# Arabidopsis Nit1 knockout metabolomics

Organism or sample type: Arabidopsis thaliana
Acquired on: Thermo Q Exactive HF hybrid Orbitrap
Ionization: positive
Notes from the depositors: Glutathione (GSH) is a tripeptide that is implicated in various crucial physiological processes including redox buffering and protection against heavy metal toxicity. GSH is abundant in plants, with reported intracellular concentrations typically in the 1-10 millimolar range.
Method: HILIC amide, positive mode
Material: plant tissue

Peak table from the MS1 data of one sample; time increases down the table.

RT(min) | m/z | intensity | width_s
7.39 | 197.0325 | 2.3e6 | 3
7.39 | 219.0168 | 1.0e6 | 8
7.39 | 219.0142 | 1.1e6 | 10
7.39 | 227.0431 | 9.3e5 | 3
7.40 | 380.0774 | 1.1e6 | 3
7.40 | 364.1035 | 8.0e5 | 4
7.40 | 160.0969 | 7.5e5 | 3
7.42 | 212.1760 | 5.0e6 | 3
7.42 | 413.0484 | 4.2e6 | 4
7.42 | 375.0924 | 3.7e6 | 4
7.42 | 397.0745 | 3.5e6 | 4
7.42 | 422.1660 | 1.2e6 | 3
7.43 | 253.0586 | 3.0e6 | 2
7.43 | 237.0847 | 2.0e6 | 2
7.43 | 443.0954 | 1.6e6 | 3
7.43 | 127.0391 | 1.4e6 | 12
7.43 | 405.1161 | 1.3e6 | 3
7.43 | 427.1215 | 1.2e6 | 2
7.43 | 319.0792 | 1.1e6 | 2
7.43 | 234.0199 | 1.1e6 | 8
7.43 | 215.1023 | 1.0e6 | 3
7.43 | 553.1799 | 9.3e5 | 2
7.43 | 284.0897 | 8.7e5 | 5
7.43 | 363.0691 | 7.8e5 | 3
7.44 | 305.1209 | 6.9e6 | 2
7.44 | 350.0864 | 2.5e6 | 2
7.44 | 203.0640 | 1.5e6 | 7
7.44 | 85.0285 | 1.5e6 | 5
7.44 | 359.0855 | 1.1e6 | 2
7.44 | 334.1126 | 8.4e5 | 2
7.44 | 291.1665 | 7.9e5 | 9
7.45 | 198.0974 | 3.4e6 | 11
7.45 | 124.0871 | 2.6e6 | 3
7.45 | 145.0497 | 2.1e6 | 11
7.45 | 201.1712 | 2.1e6 | 2
7.45 | 383.1163 | 2.0e6 | 7
7.45 | 130.0500 | 1.1e6 | 3
7.46 | 221.0309 | 1.7e6 | 10
7.46 | 184.0583 | 1.2e6 | 3
7.46 | 249.0373 | 1.2e6 | 8
7.46 | 200.0323 | 1.0e6 | 3
7.46 | 356.1567 | 1.0e6 | 2
7.47 | 214.0748 | 5.4e6 | 2
7.47 | 252.0305 | 4.8e6 | 2
7.47 | 146.1653 | 4.0e6 | 4
7.47 | 274.0124 | 3.9e6 | 2
7.47 | 244.0794 | 3.8e6 | 6
7.47 | 236.0565 | 3.4e6 | 2
7.47 | 134.0812 | 2.6e6 | 4
7.47 | 116.0707 | 2.5e6 | 6
7.47 | 72.0445 | 2.3e6 | 3
7.47 | 258.0385 | 1.5e6 | 2
7.47 | 140.0683 | 1.4e6 | 6
7.47 | 196.0232 | 8.7e5 | 5
7.47 | 289.9865 | 8.5e5 | 2
7.47 | 321.1155 | 8.2e5 | 2
7.47 | 163.0602 | 8.2e5 | 12
7.47 | 394.2010 | 8.2e5 | 2
7.47 | 194.1178 | 7.7e5 | 13
7.47 | 337.0899 | 7.5e5 | 2
7.49 | 74.0965 | 4.8e6 | 6
7.50 | 349.0899 | 3.3e6 | 3
7.50 | 314.1448 | 1.2e6 | 4
7.51 | 217.0507 | 7.0e6 | 2
7.51 | 199.1808 | 1.1e6 | 2
7.51 | 323.0740 | 3.7e6 | 3
7.51 | 339.0481 | 3.7e6 | 3
7.51 | 537.2060 | 3.3e6 | 3
7.51 | 553.1800 | 3.1e6 | 3
7.51 | 512.0096 | 2.0e6 | 4
7.51 | 147.0896 | 1.7e6 | 3
7.51 | 527.9836 | 1.3e6 | 4
7.51 | 286.1500 | 1.0e6 | 4
7.51 | 188.1283 | 7.9e5 | 4
7.52 | 469.0984 | 4.6e6 | 3
7.52 | 452.0717 | 3.8e6 | 3
7.52 | 328.1394 | 2.8e6 | 2
7.52 | 490.0277 | 2.6e6 | 3
7.52 | 240.1267 | 2.5e6 | 3
7.52 | 353.1711 | 1.8e6 | 3
7.52 | 142.0687 | 1.5e6 | 3
7.52 | 394.0968 | 1.3e6 | 3
7.52 | 410.0708 | 1.2e6 | 3
7.52 | 246.1338 | 1.1e6 | 2
7.52 | 139.0391 | 9.3e5 | 3
7.53 | 474.0538 | 1.6e6 | 3
7.53 | 158.0813 | 1.1e6 | 2
7.53 | 219.1340 | 7.7e5 | 3
7.53 | 497.1295 | 7.5e5 | 2
7.54 | 280.1757 | 4.7e6 | 2
7.54 | 120.0656 | 1.1e6 | 3
7.54 | 102.0551 | 1.0e6 | 3
7.54 | 399.0692 | 4.9e6 | 2
7.54 | 333.1161 | 3.1e6 | 3
7.54 | 182.0815 | 2.9e6 | 2
7.54 | 299.0556 | 2.2e6 | 2
7.54 | 249.0373 | 1.3e6 | 2
7.54 | 378.1398 | 8.6e5 | 2
7.54 | 527.1797 | 8.2e5 | 3
7.55 | 383.0952 | 6.2e6 | 2
7.55 | 98.0601 | 5.4e6 | 2
7.55 | 118.0652 | 1.3e6 | 3
7.56 | 250.0148 | 6.0e6 | 2
7.56 | 87.0441 | 2.6e6 | 2
7.56 | 321.0374 | 1.8e6 | 2
7.56 | 70.0652 | 4.6e6 | 2
7.56 | 258.1137 | 4.1e6 | 2
7.56 | 308.1220 | 3.0e6 | 2
7.56 | 236.1316 | 2.8e6 | 2
7.56 | 375.1528 | 1.2e6 | 2
7.56 | 496.0357 | 9.5e5 | 6
7.57 | 72.0809 | 5.5e6 | 2
7.57 | 497.9938 | 2.7e6 | 2
7.58 | 154.0951 | 8.1e5 | 3
7.58 | 182.0612 | 7.5e5 | 4
7.59 | 236.0717 | 3.4e6 | 4
7.60 | 162.0503 | 3.6e6 | 3
7.61 | 362.0705 | 6.0e6 | 3
7.61 | 64.0160 | 4.9e6 | 3
7.61 | 226.9516 | 4.3e6 | 3
7.61 | 221.0035 | 4.3e6 | 3
7.61 | 550.0074 | 3.6e6 | 2
7.61 | 225.0347 | 2.8e6 | 3
7.61 | 184.0405 | 2.1e6 | 2
7.61 | 158.9642 | 2.0e6 | 3
7.61 | 240.0504 | 1.4e6 | 7
7.61 | 348.0549 | 1.4e6 | 3
7.61 | 324.0102 | 1.3e6 | 3
7.61 | 200.0179 | 1.3e6 | 2
7.61 | 195.0242 | 1.2e6 | 4
7.61 | 200.9749 | 1.1e6 | 3
7.61 | 118.0321 | 1.0e6 | 7
7.61 | 242.9855 | 1.0e6 | 3
7.61 | 617.9946 | 9.0e5 | 2
7.61 | 228.0222 | 7.8e5 | 2
7.61 | 696.1773 | 7.6e5 | 7
7.61 | 177.1561 | 6.8e6 | 2
7.61 | 72.0809 | 5.5e6 | 5
7.61 | 178.0356 | 5.4e6 | 5
7.61 | 162.0584 | 5.4e6 | 4
7.61 | 178.9928 | 3.3e6 | 5
7.61 | 274.0899 | 1.9e6 | 4
7.61 | 114.0374 | 1.5e6 | 4
7.61 | 271.0403 | 1.4e6 | 4
7.61 | 457.0772 | 1.1e6 | 6
7.61 | 218.0282 | 1.0e6 | 4
7.61 | 366.0655 | 7.6e5 | 4
7.62 | 214.0122 | 8.2e5 | 3
7.62 | 130.0322 | 7.7e5 | 6
7.63 | 87.0442 | 6.1e6 | 4
7.63 | 86.0601 | 5.6e6 | 5
7.63 | 168.0455 | 4.6e6 | 6
7.63 | 468.0043 | 2.6e6 | 4
7.63 | 276.0031 | 1.9e6 | 6
7.63 | 180.0744 | 1.6e6 | 5
7.63 | 182.0305 | 1.4e6 | 7
7.63 | 192.0302 | 1.3e6 | 4
7.63 | 485.0186 | 1.0e6 | 4
7.63 | 446.0221 | 9.5e5 | 6
7.63 | 138.0527 | 4.3e6 | 5
7.63 | 154.1678 | 1.9e6 | 4
7.63 | 347.0952 | 1.6e6 | 5
7.63 | 456.0857 | 1.5e6 | 6
7.63 | 331.1001 | 1.5e6 | 5
7.63 | 182.0786 | 1.4e6 | 4
7.63 | 136.0792 | 1.1e6 | 3
7.64 | 229.0855 | 5.5e6 | 7
7.64 | 130.0864 | 3.9e6 | 7
7.64 | 347.1315 | 2.5e6 | 5
7.64 | 205.0684 | 2.1e6 | 5
7.64 | 344.0836 | 1.8e6 | 7
7.64 | 342.1761 | 1.7e6 | 7
7.64 | 170.0483 | 1.6e6 | 7
7.64 | 286.1400 | 1.6e6 | 7
7.64 | 275.0674 | 1.6e6 | 4
7.64 | 375.1531 | 1.3e6 | 4
7.64 | 440.0506 | 1.1e6 | 6
7.64 | 240.0844 | 8.9e5 | 5
7.64 | 258.1137 | 8.1e5 | 3
7.64 | 215.1392 | 6.5e6 | 7
7.64 | 308.1219 | 4.9e6 | 3
7.64 | 210.0374 | 1.1e6 | 4
7.64 | 445.0924 | 8.8e5 | 3
7.64 | 85.0285 | 8.3e5 | 6
7.65 | 86.0601 | 6.8e6 | 2
7.65 | 383.1162 | 5.8e6 | 3
7.65 | 132.0479 | 4.6e6 | 9
7.65 | 414.1044 | 3.4e6 | 3
7.66 | 327.1222 | 6.7e6 | 3
7.66 | 158.0925 | 6.0e6 | 4
7.66 | 160.0969 | 5.3e6 | 5
7.66 | 532.1675 | 4.5e6 | 3
7.66 | 315.1223 | 2.6e6 | 3
7.66 | 243.0478 | 1.6e6 | 3
7.66 | 211.0692 | 1.4e6 | 4
7.66 | 217.0506 | 1.2e6 | 4
7.66 | 218.1024 | 9.4e5 | 7
7.66 | 69.0336 | 8.7e5 | 4
7.67 | 198.0974 | 5.6e6 | 5
7.67 | 229.0319 | 9.7e5 | 2
7.67 | 128.0707 | 8.9e5 | 9
7.67 | 250.0148 | 3.5e6 | 4
7.67 | 244.0794 | 2.7e6 | 4
7.67 | 213.0371 | 2.7e6 | 4
7.67 | 154.1556 | 1.5e6 | 3
7.67 | 80.2786 | 1.1e6 | 4
7.67 | 154.1676 | 9.3e5 | 2
7.67 | 218.0459 | 8.2e5 | 3
7.68 | 444.1150 | 4.9e6 | 2
7.68 | 219.0266 | 3.0e6 | 3
7.68 | 349.1108 | 2.6e6 | 4
7.68 | 316.1606 | 2.5e6 | 5
7.68 | 257.1167 | 2.2e6 | 3
7.68 | 80.2771 | 1.7e6 | 4
7.68 | 512.2066 | 1.5e6 | 2
7.68 | 488.1412 | 1.4e6 | 2
7.68 | 66.1157 | 1.3e6 | 2
7.68 | 111.0918 | 1.1e6 | 8
7.68 | 177.0871 | 1.1e6 | 2
7.68 | 259.1403 | 1.0e6 | 2
7.68 | 209.0187 | 1.0e6 | 2
7.68 | 390.1373 | 9.3e5 | 2
7.68 | 87.0264 | 9.1e5 | 11
7.68 | 69.2720 | 8.7e5 | 2
7.68 | 299.1339 | 7.6e5 | 4
7.68 | 189.1235 | 7.5e5 | 4
7.69 | 227.1392 | 6.3e6 | 4
7.69 | 278.0638 | 4.1e6 | 1
7.69 | 225.0848 | 3.5e6 | 1
7.69 | 129.0369 | 2.3e6 | 12
7.69 | 302.1349 | 1.8e6 | 3
7.69 | 187.0367 | 1.7e6 | 3
7.69 | 69.2708 | 1.3e6 | 2
7.69 | 101.0421 | 1.2e6 | 9
7.69 | 112.9999 | 1.0e6 | 3
7.69 | 177.1235 | 7.7e5 | 1
7.69 | 469.1821 | 6.9e6 | 2
7.69 | 74.0965 | 6.6e6 | 2
7.69 | 124.0394 | 4.8e6 | 2
7.69 | 491.1639 | 2.8e6 | 2
7.69 | 118.0652 | 2.0e6 | 12
7.69 | 531.1899 | 1.1e6 | 2
7.69 | 315.0987 | 1.1e6 | 2
7.69 | 335.1604 | 7.6e5 | 1
7.69 | 186.0375 | 7.6e5 | 2
7.70 | 385.1168 | 5.6e6 | 2
7.70 | 228.1079 | 4.0e6 | 3
7.70 | 272.1342 | 2.2e6 | 2
7.70 | 255.1076 | 1.5e6 | 3
7.70 | 191.1214 | 1.4e6 | 7
7.70 | 143.0816 | 9.4e5 | 3
7.70 | 434.1120 | 9.1e5 | 2
7.71 | 423.0725 | 3.9e6 | 2
7.71 | 300.1656 | 3.3e6 | 3
7.71 | 175.1079 | 2.4e6 | 2
7.71 | 430.1744 | 1.9e6 | 2
7.71 | 261.1159 | 1.5e6 | 2
7.71 | 217.0893 | 1.5e6 | 3
7.71 | 163.0900 | 1.5e6 | 12
7.71 | 255.1453 | 8.6e5 | 3
7.71 | 279.0479 | 8.5e5 | 3
7.71 | 305.1423 | 7.5e5 | 2
7.71 | 294.1550 | 6.4e6 | 3
7.71 | 384.1153 | 4.7e6 | 3
7.71 | 228.1709 | 1.5e6 | 3
7.71 | 352.2236 | 1.2e6 | 3
7.72 | 219.1341 | 1.0e6 | 4
7.73 | 146.0811 | 2.7e6 | 3
7.73 | 213.1237 | 1.7e6 | 7
7.73 | 194.1025 | 1.6e6 | 8
7.73 | 154.0976 | 1.6e6 | 3
7.73 | 270.0586 | 7.8e5 | 2
7.74 | 325.1397 | 4.6e6 | 2
7.74 | 206.1025 | 1.9e6 | 4
7.74 | 341.0848 | 1.1e6 | 2
7.74 | 178.0500 | 7.8e5 | 3
7.74 | 286.0326 | 7.7e5 | 2
7.74 | 333.1159 | 2.5e6 | 5
7.74 | 205.0822 | 2.4e6 | 2
7.74 | 135.0846 | 1.7e6 | 4
7.74 | 141.0659 | 1.3e6 | 2
7.74 | 328.1605 | 1.3e6 | 5
7.74 | 252.1080 | 9.7e5 | 5
7.75 | 98.0602 | 3.9e6 | 2
7.75 | 227.0641 | 2.5e6 | 2
7.75 | 243.0381 | 1.5e6 | 2
7.75 | 203.0529 | 1.3e6 | 2
7.75 | 190.1075 | 8.1e5 | 8
7.75 | 505.2274 | 7.5e5 | 2
7.76 | 205.1185 | 3.3e6 | 2
7.76 | 349.0903 | 1.2e6 | 6
7.76 | 164.0919 | 9.0e5 | 7
7.77 | 363.1667 | 1.6e6 | 2
7.77 | 292.2023 | 7.9e5 | 3
7.77 | 352.1475 | 4.7e6 | 2
7.77 | 310.0781 | 1.7e6 | 3
7.77 | 234.0433 | 1.2e6 | 2
7.77 | 114.0551 | 9.4e5 | 2
7.78 | 245.0060 | 6.5e6 | 3
7.78 | 240.1709 | 4.2e6 | 3
7.78 | 400.1468 | 9.1e5 | 3
7.78 | 554.1278 | 8.4e5 | 2
7.78 | 241.0796 | 8.3e5 | 2
7.78 | 219.0977 | 8.0e5 | 2
7.79 | 224.0767 | 2.5e6 | 4
7.79 | 162.1126 | 1.9e6 | 3
7.79 | 365.0855 | 1.5e6 | 4
7.79 | 272.1244 | 8.7e5 | 3
7.80 | 74.0965 | 4.0e6 | 5
7.80 | 118.0863 | 3.6e6 | 3
7.80 | 198.0375 | 2.4e6 | 2
7.80 | 231.1706 | 2.1e6 | 3
7.80 | 176.0555 | 1.7e6 | 2
7.80 | 214.0116 | 1.6e6 | 2
7.80 | 102.1279 | 1.0e6 | 49
7.80 | 81.0448 | 9.2e5 | 3
7.80 | 124.0389 | 1.2e6 | 3
7.80 | 287.0376 | 1.1e6 | 2
7.81 | 445.1570 | 6.0e6 | 2
7.81 | 220.1182 | 4.6e6 | 2
7.81 | 337.0898 | 3.6e6 | 6
7.81 | 335.1316 | 3.3e6 | 2
7.81 | 150.0762 | 3.0e6 | 4
7.81 | 187.1079 | 2.4e6 | 2
7.81 | 351.1056 | 1.8e6 | 2
7.81 | 335.0953 | 1.7e6 | 6
7.81 | 294.1009 | 1.5e6 | 2
7.81 | 351.0692 | 1.3e6 | 4
7.83 | 321.1160 | 6.5e6 | 6
7.83 | 232.1198 | 1.2e6 | 40
7.83 | 199.1887 | 1.1e6 | 51
7.83 | 129.0659 | 1.0e6 | 3
7.83 | 295.1404 | 2.6e6 | 3
7.83 | 428.1767 | 2.2e6 | 4
7.83 | 433.1315 | 1.1e6 | 5
7.83 | 67.5228 | 1.1e6 | 3
7.83 | 323.1639 | 1.0e6 | 3
7.83 | 449.1060 | 9.8e5 | 4
7.83 | 344.1920 | 8.7e5 | 6
7.83 | 137.0809 | 8.3e5 | 6
7.83 | 403.1980 | 7.7e5 | 2
7.83 | 149.0922 | 7.5e5 | 3
7.84 | 243.1819 | 8.4e5 | 3
7.85 | 261.1084 | 4.8e6 | 3
7.85 | 74.0965 | 3.6e6 | 4
7.85 | 516.2306 | 2.5e6 | 4
7.85 | 352.2235 | 1.4e6 | 5
7.86 | 148.0969 | 2.0e6 | 6
7.86 | 86.0601 | 1.3e6 | 3
7.86 | 538.2127 | 1.3e6 | 4
7.86 | 554.1866 | 1.1e6 | 4
7.86 | 561.2886 | 8.9e5 | 4
7.86 | 64.0190 | 8.8e5 | 2
7.86 | 175.1080 | 8.5e5 | 4
7.87 | 118.0864 | 3.2e6 | 3
7.87 | 247.0927 | 1.3e6 | 2
7.87 | 285.0486 | 7.9e5 | 2
7.88 | 222.1161 | 4.8e6 | 3
7.88 | 236.1131 | 2.8e6 | 5
7.88 | 120.0657 | 8.7e5 | 3
7.88 | 464.2873 | 6.2e6 | 3
7.88 | 355.1140 | 2.1e6 | 3
7.88 | 277.0622 | 1.3e6 | 2
7.88 | 300.1082 | 1.1e6 | 3
7.88 | 302.1713 | 1.1e6 | 3
7.88 | 138.0551 | 9.8e5 | 3
7.88 | 190.1440 | 8.2e5 | 13
7.89 | 482.2647 | 2.3e6 | 2
7.89 | 219.1342 | 1.7e6 | 5
7.89 | 276.1743 | 1.3e6 | 3
7.90 | 169.0973 | 2.0e6 | 7
7.90 | 362.0864 | 1.2e6 | 3
7.90 | 61.0400 | 1.1e6 | 10
7.90 | 260.1608 | 9.9e5 | 3
7.90 | 243.0479 | 9.1e5 | 4
7.91 | 292.2022 | 6.0e6 | 4
7.91 | 74.0965 | 3.5e6 | 4
7.91 | 220.1182 | 3.4e6 | 3
7.91 | 247.1291 | 1.8e6 | 3
7.91 | 425.1771 | 9.5e5 | 2
7.91 | 204.0869 | 4.3e6 | 3
7.91 | 261.1448 | 1.8e6 | 2
7.91 | 529.2221 | 1.6e6 | 2
7.91 | 305.0847 | 1.3e6 | 2
7.91 | 447.1586 | 1.1e6 | 3
7.91 | 348.1405 | 9.2e5 | 3
7.91 | 463.1329 | 8.8e5 | 3
7.92 | 248.1131 | 5.1e6 | 3
7.92 | 230.1026 | 1.9e6 | 2
7.92 | 166.0535 | 1.3e6 | 2
7.92 | 406.1146 | 8.9e5 | 2
7.93 | 180.0691 | 1.6e6 | 4
7.94 | 130.0500 | 1.2e6 | 3
7.94 | 234.1087 | 9.6e5 | 3
7.94 | 183.0743 | 9.2e5 | 3
7.94 | 115.0867 | 8.8e5 | 4
7.94 | 93.0740 | 1.1e6 | 2
7.95 | 269.1842 | 4.0e6 | 2
7.95 | 375.1151 | 1.4e6 | 3
7.95 | 471.1171 | 1.4e6 | 3
